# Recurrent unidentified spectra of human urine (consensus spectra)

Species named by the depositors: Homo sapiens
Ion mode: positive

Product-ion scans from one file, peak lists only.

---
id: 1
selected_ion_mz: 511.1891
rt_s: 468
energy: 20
mz_array: [241.0311, 243.1704, 289.1753, 352.0997, 465.1829, 511.1892]
intensity_array: [7, 21, 3, 100, 4, 87]

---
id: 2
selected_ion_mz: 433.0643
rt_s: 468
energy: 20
mz_array: [228.0259, 229.0293]
intensity_array: [100, 6]

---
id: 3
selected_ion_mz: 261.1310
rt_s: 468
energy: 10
mz_array: [261.1310]
intensity_array: [100]

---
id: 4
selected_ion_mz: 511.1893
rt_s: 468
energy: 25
mz_array: [72.0808, 174.0583, 231.0797, 241.0313, 243.1703, 263.0702, 352.0994, 392.1850, 465.1835, 511.1891]
intensity_array: [7, 3, 4, 7, 25, 4, 100, 3, 3, 18]

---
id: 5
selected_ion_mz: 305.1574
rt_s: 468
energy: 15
mz_array: [129.0547, 305.1573]
intensity_array: [1, 100]

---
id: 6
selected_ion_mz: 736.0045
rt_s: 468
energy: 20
mz_array: [70.0648, 116.0703, 186.0868, 187.0711, 261.1192, 286.1396, 287.1431, 354.1408, 372.1513, 383.1924]
intensity_array: [46, 57, 11, 14, 16, 100, 12, 10, 36, 52]

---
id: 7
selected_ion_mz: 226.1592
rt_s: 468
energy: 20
mz_array: [117.9799, 144.1384, 161.9698, 163.1482, 180.1749, 195.1230, 203.0012, 203.0331, 208.0972, 226.1593]
intensity_array: [1, 1, 1, 1, 2, 1, 1, 1, 1, 100]

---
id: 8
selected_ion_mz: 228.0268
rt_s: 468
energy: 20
mz_array: [84.9589, 114.0656, 114.9709, 119.9746, 144.9916, 163.0023, 163.9399, 181.9507, 184.0366, 228.0265]
intensity_array: [18, 23, 22, 20, 41, 89, 33, 29, 19, 100]

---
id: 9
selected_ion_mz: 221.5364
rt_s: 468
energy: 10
mz_array: [90.9760, 151.0386, 174.9911, 180.9818, 181.0718, 193.0017, 198.9898, 206.9823, 210.0646, 217.0009]
intensity_array: [15, 100, 23, 45, 95, 48, 50, 24, 18, 21]

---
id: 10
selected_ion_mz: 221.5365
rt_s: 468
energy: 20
mz_array: [151.0386, 157.9655, 181.0718, 183.9663, 190.9861, 193.0017, 198.9687, 198.9897, 216.9794, 217.0006]
intensity_array: [100, 24, 81, 20, 33, 25, 35, 58, 26, 28]

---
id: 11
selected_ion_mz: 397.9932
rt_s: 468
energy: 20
mz_array: [151.0375, 263.9707, 281.9813, 282.9888, 289.9865, 293.9813, 299.9920, 300.9982, 311.9920, 312.9997]
intensity_array: [70, 59, 79, 16, 9, 9, 100, 13, 24, 10]

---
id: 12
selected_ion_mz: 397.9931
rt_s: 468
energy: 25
mz_array: [151.0375, 221.0777, 263.9707, 264.9777, 276.9787, 281.9812, 282.9889, 289.9865, 299.9919, 311.9920]
intensity_array: [100, 7, 73, 9, 7, 29, 9, 7, 36, 15]

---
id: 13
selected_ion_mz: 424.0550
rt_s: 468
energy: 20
mz_array: [214.9850, 232.9956, 285.0272, 313.0223, 323.0067, 331.0329, 341.0173, 359.0280, 383.0286, 401.0390]
intensity_array: [10, 22, 43, 30, 30, 10, 100, 12, 18, 22]

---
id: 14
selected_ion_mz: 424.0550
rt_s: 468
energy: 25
mz_array: [186.9899, 205.0006, 232.9956, 243.0164, 267.0166, 285.0272, 313.0222, 323.0066, 331.0329, 341.0173]
intensity_array: [25, 17, 31, 24, 22, 95, 92, 29, 29, 100]

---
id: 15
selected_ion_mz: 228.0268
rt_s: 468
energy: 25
mz_array: [84.9589, 114.0656, 114.9709, 119.9746, 135.0072, 144.9916, 163.0022, 163.9399, 181.9507, 228.0264]
intensity_array: [70, 42, 36, 51, 32, 44, 100, 44, 39, 51]

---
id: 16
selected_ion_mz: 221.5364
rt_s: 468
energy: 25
mz_array: [149.9956, 151.0385, 157.9654, 181.0717, 183.9663, 190.9860, 198.9686, 198.9896, 216.9793, 217.0006]
intensity_array: [25, 100, 32, 76, 29, 25, 41, 45, 30, 25]

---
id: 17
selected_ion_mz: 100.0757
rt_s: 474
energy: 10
mz_array: [100.0759]
intensity_array: [100]

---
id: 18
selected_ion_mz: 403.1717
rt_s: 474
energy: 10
mz_array: [227.0913, 227.1392, 403.1717]
intensity_array: [1, 39, 100]

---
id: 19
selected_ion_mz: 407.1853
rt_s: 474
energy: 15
mz_array: [185.0810, 231.0628, 407.1848]
intensity_array: [4, 1, 100]

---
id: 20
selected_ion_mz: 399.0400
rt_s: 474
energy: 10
mz_array: [247.9999, 266.0106, 270.0333, 314.0233, 315.0266, 332.0339, 357.0058, 359.0229, 375.0161, 376.0228]
intensity_array: [12, 23, 6, 100, 12, 25, 7, 8, 5, 8]

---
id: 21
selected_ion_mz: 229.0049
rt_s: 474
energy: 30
mz_array: [70.0653, 115.9821, 140.0166, 140.9776, 158.9881, 168.9721, 182.9989, 186.9829, 200.9187, 201.0098]
intensity_array: [5, 4, 47, 3, 100, 7, 7, 6, 5, 11]

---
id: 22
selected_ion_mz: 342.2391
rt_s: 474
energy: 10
mz_array: [167.0690, 342.2390]
intensity_array: [1, 100]

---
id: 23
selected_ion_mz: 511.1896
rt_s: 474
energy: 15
mz_array: [61.9475, 66.0841, 106.0730, 243.1711, 344.6671, 352.1001, 360.2021, 477.8302, 511.1901]
intensity_array: [1, 2, 1, 3, 2, 18, 2, 2, 100]

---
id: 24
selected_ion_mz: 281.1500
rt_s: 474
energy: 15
mz_array: [147.0919, 281.1499]
intensity_array: [1, 100]

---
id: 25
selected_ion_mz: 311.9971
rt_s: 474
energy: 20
mz_array: [188.0026, 206.0129, 224.0234, 248.0346, 251.0917, 252.0951, 253.0971, 266.0452, 269.9750, 287.9853]
intensity_array: [13, 71, 100, 40, 13, 59, 23, 29, 69, 70]

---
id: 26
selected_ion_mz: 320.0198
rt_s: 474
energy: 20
mz_array: [143.0703, 177.0227, 211.9883, 235.0043, 237.9679, 255.9781, 260.9835, 278.9940, 297.0050, 297.0403]
intensity_array: [9, 18, 17, 52, 46, 100, 61, 66, 68, 12]

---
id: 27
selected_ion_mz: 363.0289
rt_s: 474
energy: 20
mz_array: [132.1023, 204.0507, 221.0237, 223.0395, 239.0345, 241.0498, 299.0558, 302.9967, 309.1817, 321.0072]
intensity_array: [8, 5, 100, 13, 37, 18, 5, 15, 15, 16]

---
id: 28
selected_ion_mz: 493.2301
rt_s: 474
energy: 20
mz_array: [233.0702, 312.1558, 317.1144, 318.0478, 348.1554, 349.1399, 413.1125, 475.2189, 476.2024, 493.2308]
intensity_array: [4, 5, 4, 6, 48, 5, 7, 100, 4, 25]

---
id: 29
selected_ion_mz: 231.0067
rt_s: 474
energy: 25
mz_array: [84.9600, 150.9843, 160.9851, 161.9851, 179.9957, 189.9914, 192.9114, 207.9908, 208.0059, 226.0016]
intensity_array: [4, 3, 4, 4, 100, 4, 5, 78, 14, 7]

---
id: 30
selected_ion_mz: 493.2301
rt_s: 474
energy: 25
mz_array: [178.2242, 257.9809, 312.1560, 317.0999, 319.1291, 329.0872, 348.1555, 349.1394, 475.2190, 493.2267]
intensity_array: [6, 9, 8, 17, 6, 6, 100, 21, 55, 8]

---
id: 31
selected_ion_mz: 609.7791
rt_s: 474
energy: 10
mz_array: [104.9740, 140.0006, 210.7532, 244.0212, 283.8139, 329.6544, 480.5886, 587.1539, 601.2697, 609.7781]
intensity_array: [4, 4, 4, 4, 5, 4, 4, 5, 6, 100]

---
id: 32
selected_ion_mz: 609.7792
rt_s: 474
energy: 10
mz_array: [130.9906, 228.9139, 234.8114, 251.3102, 286.0004, 380.7994, 464.2710, 480.0655, 609.7775]
intensity_array: [6, 5, 5, 5, 5, 5, 5, 5, 100]

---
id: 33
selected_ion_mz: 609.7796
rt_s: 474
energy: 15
mz_array: [214.1295, 398.0035, 445.4744, 470.7798, 480.8249, 524.7438, 546.3705, 555.1836, 601.2721, 609.7780]
intensity_array: [8, 5, 5, 6, 5, 9, 5, 6, 6, 100]

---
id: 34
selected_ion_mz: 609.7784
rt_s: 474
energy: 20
mz_array: [70.0651, 135.8584, 171.0761, 178.2258, 214.1300, 355.0700, 438.1976, 524.7432, 601.2704, 609.7784]
intensity_array: [8, 8, 18, 26, 17, 31, 7, 49, 14, 100]

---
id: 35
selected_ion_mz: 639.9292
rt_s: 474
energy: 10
mz_array: [175.8647, 178.2267, 194.9852, 394.7876, 395.9524, 512.6000, 547.6267, 573.2811, 591.6626, 639.9291]
intensity_array: [4, 11, 4, 4, 4, 4, 4, 4, 4, 100]

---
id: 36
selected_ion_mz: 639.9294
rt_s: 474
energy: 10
mz_array: [108.9714, 140.0659, 205.1224, 305.2143, 321.2498, 375.3347, 378.8055, 427.0013, 445.7014, 639.9294]
intensity_array: [5, 6, 5, 5, 5, 6, 6, 5, 5, 100]

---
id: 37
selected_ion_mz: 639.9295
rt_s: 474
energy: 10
mz_array: [75.0265, 120.0093, 145.8236, 249.9321, 308.8159, 369.3359, 373.1069, 448.3232, 595.3192, 639.9293]
intensity_array: [4, 4, 3, 4, 4, 4, 4, 5, 4, 100]

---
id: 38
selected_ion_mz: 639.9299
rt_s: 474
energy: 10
mz_array: [240.7942, 243.8341, 294.7404, 320.9895, 322.3976, 377.3223, 498.7863, 564.8541, 608.3369, 639.9287]
intensity_array: [7, 4, 4, 7, 7, 6, 7, 6, 5, 100]

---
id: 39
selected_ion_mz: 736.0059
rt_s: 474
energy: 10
mz_array: [116.0704, 140.0899, 286.1388, 372.1520, 383.1929, 440.2129, 495.6630, 565.0142, 730.3378, 736.0057]
intensity_array: [23, 8, 41, 32, 35, 24, 10, 10, 10, 100]

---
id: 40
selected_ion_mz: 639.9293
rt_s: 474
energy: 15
mz_array: [102.9462, 120.0659, 178.2266, 201.1236, 229.1184, 345.8042, 371.2871, 488.3780, 502.2046, 639.9286]
intensity_array: [6, 8, 15, 22, 12, 6, 6, 6, 6, 100]

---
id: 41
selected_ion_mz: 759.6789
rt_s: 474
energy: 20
mz_array: [70.0653, 186.0877, 187.1079, 202.0811, 261.1187, 354.1427, 357.1771, 372.1519, 454.2297, 724.8215]
intensity_array: [28, 8, 100, 7, 9, 8, 55, 23, 18, 8]

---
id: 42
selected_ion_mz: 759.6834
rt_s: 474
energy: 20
mz_array: [70.0654, 186.0870, 187.1078, 188.1119, 261.1201, 354.1421, 357.1776, 358.1799, 372.1520, 454.2303]
intensity_array: [31, 10, 100, 10, 14, 9, 51, 9, 18, 25]

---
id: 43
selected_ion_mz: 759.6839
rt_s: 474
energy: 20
mz_array: [70.0654, 186.0876, 187.1080, 244.1293, 261.1192, 354.1423, 357.1772, 372.1518, 454.2313, 529.5871]
intensity_array: [21, 5, 100, 6, 5, 5, 43, 16, 28, 5]

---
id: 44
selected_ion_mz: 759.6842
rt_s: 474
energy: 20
mz_array: [70.0652, 186.0871, 187.0718, 187.1080, 188.1116, 261.1190, 264.9424, 357.1770, 372.1518, 454.2294]
intensity_array: [34, 10, 8, 100, 7, 11, 8, 45, 22, 25]

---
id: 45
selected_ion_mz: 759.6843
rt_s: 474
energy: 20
mz_array: [70.0653, 187.1078, 204.0866, 243.1113, 261.1188, 354.1406, 357.1774, 372.1521, 454.2294, 679.2646]
intensity_array: [30, 100, 8, 8, 10, 12, 54, 23, 30, 7]

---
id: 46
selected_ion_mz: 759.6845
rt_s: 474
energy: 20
mz_array: [70.0654, 178.2252, 187.0717, 187.1079, 261.1196, 354.1418, 357.1772, 372.1515, 454.2299, 753.6828]
intensity_array: [29, 9, 6, 100, 10, 8, 49, 26, 31, 6]

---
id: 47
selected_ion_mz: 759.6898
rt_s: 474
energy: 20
mz_array: [70.0651, 122.1588, 187.1078, 261.1189, 335.0675, 354.1405, 357.1772, 372.1514, 454.2295, 754.8914]
intensity_array: [27, 8, 100, 12, 9, 8, 65, 22, 30, 10]

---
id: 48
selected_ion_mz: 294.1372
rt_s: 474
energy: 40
mz_array: [58.9950, 70.0650, 76.0217, 77.0057, 94.0323, 119.0852, 120.0809, 147.0441, 148.0474, 166.0323]
intensity_array: [4, 5, 7, 100, 15, 4, 8, 22, 31, 8]

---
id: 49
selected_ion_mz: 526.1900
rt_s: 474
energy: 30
mz_array: [82.0652, 150.0908, 151.0385, 182.1170, 350.1585, 526.1906]
intensity_array: [3, 2, 28, 100, 47, 8]

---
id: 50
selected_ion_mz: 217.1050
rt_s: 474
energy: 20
mz_array: [144.0811, 217.1050]
intensity_array: [1, 100]

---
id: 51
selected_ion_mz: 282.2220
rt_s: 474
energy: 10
mz_array: [282.1334, 282.2218]
intensity_array: [1, 100]

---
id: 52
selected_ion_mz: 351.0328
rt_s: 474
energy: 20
mz_array: [221.9900, 240.0006, 258.0112, 272.0268, 276.0217, 281.0274, 307.0429, 325.0535, 328.0360, 351.0327]
intensity_array: [4, 29, 100, 3, 3, 3, 24, 51, 3, 9]

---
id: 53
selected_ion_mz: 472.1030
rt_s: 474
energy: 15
mz_array: [296.0703]
intensity_array: [100]

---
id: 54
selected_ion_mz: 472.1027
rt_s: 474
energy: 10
mz_array: [296.0702]
intensity_array: [100]

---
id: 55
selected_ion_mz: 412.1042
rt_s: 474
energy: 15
mz_array: [236.0919, 273.0737, 332.1473, 412.1014]
intensity_array: [3, 62, 100, 5]

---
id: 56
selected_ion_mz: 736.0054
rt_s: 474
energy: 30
mz_array: [70.0647, 84.0804, 116.0702, 171.0762, 173.0916, 187.0710, 243.1085, 261.1190, 286.1394, 383.1923]
intensity_array: [100, 16, 63, 16, 17, 25, 24, 23, 75, 40]

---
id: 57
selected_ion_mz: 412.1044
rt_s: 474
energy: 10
mz_array: [273.0738, 332.1473, 412.1033]
intensity_array: [14, 100, 43]

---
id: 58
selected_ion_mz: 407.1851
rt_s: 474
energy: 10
mz_array: [407.0782, 407.1847]
intensity_array: [1, 100]

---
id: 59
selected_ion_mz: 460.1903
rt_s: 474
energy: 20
mz_array: [373.1585, 460.1911]
intensity_array: [9, 100]

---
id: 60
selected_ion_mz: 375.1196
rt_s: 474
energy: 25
mz_array: [199.0871, 375.1197]
intensity_array: [100, 21]

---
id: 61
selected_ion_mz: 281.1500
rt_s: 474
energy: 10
mz_array: [281.1014, 281.1498]
intensity_array: [1, 100]

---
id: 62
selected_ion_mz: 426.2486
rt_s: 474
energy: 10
mz_array: [58.0629, 250.1103, 264.1948, 367.0472, 383.0552, 384.9399, 402.9509, 426.2481]
intensity_array: [1, 1, 2, 1, 1, 1, 1, 100]

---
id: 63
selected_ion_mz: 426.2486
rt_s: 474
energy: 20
mz_array: [58.0630, 249.1086, 250.1118, 258.0274, 264.1948, 265.1982, 339.0643, 357.0752, 383.0547, 426.2482]
intensity_array: [43, 4, 4, 3, 69, 6, 3, 5, 6, 100]

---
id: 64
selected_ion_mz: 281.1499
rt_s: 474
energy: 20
mz_array: [147.0919, 281.1499]
intensity_array: [3, 100]

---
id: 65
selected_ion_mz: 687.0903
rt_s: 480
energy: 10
mz_array: [205.1643, 309.3248, 486.0458, 493.5549, 511.0675, 531.0391, 540.0375, 651.0715, 669.0791, 687.0873]
intensity_array: [7, 7, 7, 7, 11, 7, 19, 8, 100, 39]

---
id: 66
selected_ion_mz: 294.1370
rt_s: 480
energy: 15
mz_array: [77.0057, 94.0322, 191.1177, 251.8983, 258.1153, 265.9259, 269.9086, 271.0489, 289.0590, 294.1365]
intensity_array: [48, 100, 12, 20, 14, 9, 13, 24, 16, 69]

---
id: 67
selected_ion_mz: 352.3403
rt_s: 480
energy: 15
mz_array: [75.0264, 93.0370, 127.0392, 174.0585, 175.0428, 176.0466, 176.0705, 311.3129, 329.3241, 352.3404]
intensity_array: [7, 7, 7, 5, 6, 7, 5, 7, 100, 71]

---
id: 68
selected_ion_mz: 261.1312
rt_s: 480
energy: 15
mz_array: [261.1311]
intensity_array: [100]

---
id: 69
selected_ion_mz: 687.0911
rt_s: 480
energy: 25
mz_array: [239.9627, 263.9658, 325.0155, 331.0052, 373.0167, 375.0107, 429.0043, 499.0121, 522.0270, 540.0381]
intensity_array: [16, 19, 14, 35, 16, 37, 71, 20, 100, 38]

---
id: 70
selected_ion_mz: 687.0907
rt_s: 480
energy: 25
mz_array: [263.9658, 331.0048, 331.0251, 373.0142, 375.0109, 393.0244, 429.0041, 499.0111, 522.0262, 540.0374]
intensity_array: [16, 35, 17, 23, 59, 19, 81, 21, 100, 46]

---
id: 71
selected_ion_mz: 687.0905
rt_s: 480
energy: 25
mz_array: [239.9630, 325.0141, 331.0060, 373.0143, 375.0113, 393.0237, 429.0030, 499.0101, 522.0260, 540.0369]
intensity_array: [24, 23, 62, 35, 52, 21, 80, 20, 100, 52]

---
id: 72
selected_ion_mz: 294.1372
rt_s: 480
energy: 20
mz_array: [77.0057, 94.0323, 147.0438, 148.0473, 166.0321, 208.0427, 248.0985, 258.1161, 276.1537, 294.1335]
intensity_array: [63, 100, 7, 7, 18, 61, 6, 16, 10, 19]

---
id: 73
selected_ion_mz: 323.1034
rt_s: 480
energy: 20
mz_array: [233.0702, 237.9625, 255.9730, 256.1051, 277.0965, 279.0826, 280.0100]
intensity_array: [5, 5, 11, 2, 100, 2, 3]

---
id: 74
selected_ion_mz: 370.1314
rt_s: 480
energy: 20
mz_array: [152.0324, 194.0816, 195.0092, 195.0633, 240.0483, 241.0868, 266.0328, 267.0299, 282.1816, 370.1303]
intensity_array: [2, 17, 2, 17, 1, 2, 7, 2, 4, 100]

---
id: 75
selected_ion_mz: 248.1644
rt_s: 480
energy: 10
mz_array: [248.1645]
intensity_array: [100]

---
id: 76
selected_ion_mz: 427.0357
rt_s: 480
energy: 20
mz_array: [114.0664, 237.9622, 251.1618, 255.9724, 293.0331, 311.0440, 323.0149, 339.0387, 343.1660, 367.0045]
intensity_array: [14, 8, 17, 23, 7, 8, 100, 10, 7, 18]

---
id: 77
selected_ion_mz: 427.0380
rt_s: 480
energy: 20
mz_array: [237.9627, 251.0899, 251.1621, 255.9728, 293.0337, 311.0438, 323.0154, 339.0398, 343.1659, 367.0054]
intensity_array: [9, 8, 14, 20, 6, 11, 100, 15, 9, 29]

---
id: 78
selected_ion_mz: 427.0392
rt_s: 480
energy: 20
mz_array: [178.2274, 237.9624, 251.1620, 255.9725, 323.0155, 339.0393, 343.1662, 367.0052, 391.1879, 399.0169]
intensity_array: [6, 7, 18, 19, 100, 8, 9, 22, 6, 6]

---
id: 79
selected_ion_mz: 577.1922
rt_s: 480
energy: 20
mz_array: [178.2251, 206.0247, 265.1162, 270.1102, 325.0170, 326.0129, 335.0673, 351.0323, 355.0692, 370.0027]
intensity_array: [4, 2, 4, 2, 2, 12, 100, 4, 4, 4]

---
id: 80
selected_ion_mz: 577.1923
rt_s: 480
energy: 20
mz_array: [178.2280, 265.1162, 288.3447, 325.0167, 326.0133, 335.0675, 351.0322, 355.0705, 369.0422, 370.0043]
intensity_array: [11, 3, 3, 3, 8, 100, 7, 8, 3, 3]

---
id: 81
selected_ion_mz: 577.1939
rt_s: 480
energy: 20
mz_array: [206.0243, 239.0945, 326.0128, 335.0673, 351.0324, 355.0701, 369.0456, 370.0046, 372.3470, 387.9893]
intensity_array: [4, 4, 23, 100, 9, 7, 5, 9, 4, 4]

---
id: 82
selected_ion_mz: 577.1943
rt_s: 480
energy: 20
mz_array: [213.1313, 243.1344, 265.1158, 270.1093, 305.7576, 326.0134, 335.0676, 355.0706, 370.0063, 444.3874]
intensity_array: [2, 2, 5, 3, 2, 8, 100, 6, 2, 2]

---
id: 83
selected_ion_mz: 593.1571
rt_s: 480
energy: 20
mz_array: [299.0923, 307.0436, 325.0535, 351.0331, 369.0434, 410.1242, 420.1271, 464.1176, 544.8774, 593.1611]
intensity_array: [6, 20, 8, 100, 59, 23, 5, 10, 5, 62]

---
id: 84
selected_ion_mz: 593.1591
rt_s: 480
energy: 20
mz_array: [221.9921, 325.0535, 351.0325, 369.0432, 370.0470, 392.0579, 410.1251, 420.1272, 464.1174, 593.1591]
intensity_array: [3, 21, 19, 100, 12, 3, 9, 5, 4, 32]

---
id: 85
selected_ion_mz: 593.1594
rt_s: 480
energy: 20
mz_array: [307.0432, 325.0532, 351.0327, 352.0364, 369.0435, 370.0453, 410.1248, 420.1263, 464.1142, 593.1594]
intensity_array: [20, 10, 100, 15, 62, 8, 16, 6, 5, 56]

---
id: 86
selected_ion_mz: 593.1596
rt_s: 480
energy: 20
mz_array: [299.0921, 307.0426, 325.0532, 351.0327, 369.0433, 410.1249, 420.1278, 425.6609, 464.1190, 593.1595]
intensity_array: [6, 25, 13, 100, 52, 20, 8, 6, 8, 55]

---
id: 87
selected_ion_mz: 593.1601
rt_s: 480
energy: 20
mz_array: [307.0429, 325.0537, 351.0329, 352.0363, 369.0437, 370.0477, 410.1233, 420.1273, 464.1176, 593.1596]
intensity_array: [24, 10, 100, 14, 60, 6, 20, 7, 8, 60]

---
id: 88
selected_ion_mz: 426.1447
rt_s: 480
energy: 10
mz_array: [114.0664, 296.9867, 313.0856, 322.0064, 323.0151, 365.9947, 367.0048, 426.1428]
intensity_array: [100, 4, 8, 4, 3, 3, 13, 6]

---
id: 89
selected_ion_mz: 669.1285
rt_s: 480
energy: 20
mz_array: [174.0143, 335.0682, 351.0329, 357.0497, 369.0429, 375.0122, 429.0071, 493.0974, 522.0281, 540.0404]
intensity_array: [48, 29, 52, 100, 27, 6, 8, 6, 20, 10]

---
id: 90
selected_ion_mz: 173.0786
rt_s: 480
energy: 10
mz_array: [131.9301, 149.9406, 150.0143, 173.0787]
intensity_array: [1, 1, 1, 100]

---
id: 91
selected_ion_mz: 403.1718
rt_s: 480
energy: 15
mz_array: [141.0183, 227.1393, 403.1719]
intensity_array: [3, 100, 88]

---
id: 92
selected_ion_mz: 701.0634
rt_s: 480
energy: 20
mz_array: [335.0672, 344.9958, 351.0319, 387.9766, 388.4774, 388.9866, 389.4767, 390.9875, 518.0215, 701.0605]
intensity_array: [6, 7, 2, 5, 16, 100, 5, 2, 40, 2]

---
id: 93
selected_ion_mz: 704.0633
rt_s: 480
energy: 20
mz_array: [335.0672, 347.9951, 390.9879, 391.9853, 409.4720, 521.0176, 575.0092]
intensity_array: [6, 7, 9, 100, 2, 2, 2]

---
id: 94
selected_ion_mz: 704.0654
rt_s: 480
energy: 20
mz_array: [178.2290, 308.8786, 347.9967, 390.9892, 391.9858, 481.1733, 487.5422, 560.0151, 582.4228, 666.2236]
intensity_array: [12, 4, 5, 9, 100, 5, 5, 4, 5, 4]

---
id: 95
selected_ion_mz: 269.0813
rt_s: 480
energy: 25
mz_array: [110.0717, 140.0168, 174.0441, 192.0547, 210.0652, 218.0703, 228.0548, 236.0812, 246.0653, 264.0760]
intensity_array: [9, 9, 16, 100, 33, 75, 10, 20, 56, 33]

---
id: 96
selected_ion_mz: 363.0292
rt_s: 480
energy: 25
mz_array: [98.9868, 181.0175, 199.0282, 221.0238, 223.0395, 239.0346, 241.0500, 302.9961, 309.1817, 321.0070]
intensity_array: [8, 8, 8, 100, 22, 35, 28, 16, 8, 29]

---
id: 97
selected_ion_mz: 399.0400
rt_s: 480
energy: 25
mz_array: [204.0095, 207.9806, 222.0200, 223.0931, 225.9913, 240.0172, 266.0102, 270.0331, 286.0280, 357.0057]
intensity_array: [29, 33, 33, 35, 100, 18, 20, 43, 21, 24]

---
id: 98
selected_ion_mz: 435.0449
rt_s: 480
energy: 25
mz_array: [61.0398, 155.0701, 199.0598, 306.0030, 331.0229, 349.0338, 365.0065, 375.0126, 393.0230, 407.0181]
intensity_array: [9, 3, 9, 5, 100, 4, 5, 28, 16, 6]

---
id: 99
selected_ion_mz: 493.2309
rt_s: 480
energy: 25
mz_array: [197.0267, 233.8386, 312.1561, 317.1001, 348.1560, 349.1404, 373.0586, 414.2028, 475.2199, 493.2309]
intensity_array: [4, 4, 9, 4, 100, 17, 4, 7, 58, 6]

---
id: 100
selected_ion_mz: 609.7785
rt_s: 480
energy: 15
mz_array: [243.8332, 325.9527, 334.8938, 407.8589, 443.4723, 524.7429, 525.2441, 600.7731, 601.2692, 609.7776]
intensity_array: [6, 5, 5, 5, 5, 5, 5, 9, 8, 100]
